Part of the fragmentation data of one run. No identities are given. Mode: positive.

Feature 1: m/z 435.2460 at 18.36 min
vs (over 70%): 205.087
m (10 to 30%): 91.053	161.094	206.095	187.078	299.208	191.065	215.138
w (up to 10%): 219.102	229.158	301.292	219.165	177.052	317.222

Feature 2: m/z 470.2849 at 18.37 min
vs (over 70%): 205.087
s (30 to 70%): 317.215	299.201
m (10 to 30%): 219.106	257.191	206.090	191.075	91.056
w (up to 10%): 243.180	204.131	300.207	318.204	435.270	271.218

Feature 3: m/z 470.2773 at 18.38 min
vs (over 70%): 205.086
s (30 to 70%): 317.215
m (10 to 30%): 299.202	206.092	219.100
w (up to 10%): 191.072	257.190	91.057	243.176	436.263	229.174	318.214	435.246	201.096

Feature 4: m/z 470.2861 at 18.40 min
vs (over 70%): 205.088
s (30 to 70%): 317.212	299.199
m (10 to 30%): 243.177	318.214	191.070	435.254	206.091	257.192
w (up to 10%): 229.153	201.105	243.141	91.055	300.202

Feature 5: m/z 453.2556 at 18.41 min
vs (over 70%): 205.087
m (10 to 30%): 299.202	191.072	206.089
w (up to 10%): 317.218	91.056	243.175	257.191	161.098	229.162	300.208	219.100	243.136	189.090

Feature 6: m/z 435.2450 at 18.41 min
vs (over 70%): 205.087
s (30 to 70%): 91.055
m (10 to 30%): 191.074	229.157	187.076	206.089	299.203	161.101
w (up to 10%): 215.141	252.155	147.077	185.121	243.133	215.103

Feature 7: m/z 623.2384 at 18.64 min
vs (over 70%): 605.242
s (30 to 70%): 606.245
m (10 to 30%): 606.325	545.211	573.204	359.263	621.515	540.440	565.293

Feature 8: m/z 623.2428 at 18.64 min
vs (over 70%): 623.247
s (30 to 70%): 605.249
m (10 to 30%): 606.246
w (up to 10%): 545.215	607.259	490.164	546.268	573.210	321.218	547.228

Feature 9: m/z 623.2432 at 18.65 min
vs (over 70%): 623.248
s (30 to 70%): 605.243
w (up to 10%): 545.248	573.217	605.372	606.267	607.304	546.214	607.238

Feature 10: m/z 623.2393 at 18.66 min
vs (over 70%): 605.245
s (30 to 70%): 606.254
m (10 to 30%): 607.226	545.227	221.131	546.221	200.143

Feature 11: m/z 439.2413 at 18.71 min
vs (over 70%): 105.034
m (10 to 30%): 299.203	229.159	257.190
w (up to 10%): 271.214	205.080	106.038	231.145	201.125	300.209	243.139	77.038	230.153	309.111

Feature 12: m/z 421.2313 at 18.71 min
vs (over 70%): 105.034
m (10 to 30%): 215.143	229.160	243.175
w (up to 10%): 106.040	189.097	229.126	187.072	299.205	244.195	77.039	97.104

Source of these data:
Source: Eremophila subfloccosa
Instrument: micrOTOF-Q II
Preparation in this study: Leaf material extracted (weight normalised), 50% acetonitrile extract, LC-MS/MS on micrOTOF-Q II, used for feature-based molecular networking.
Material: leaf extract
Phylogenetic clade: h14
Setting: eremean
Study: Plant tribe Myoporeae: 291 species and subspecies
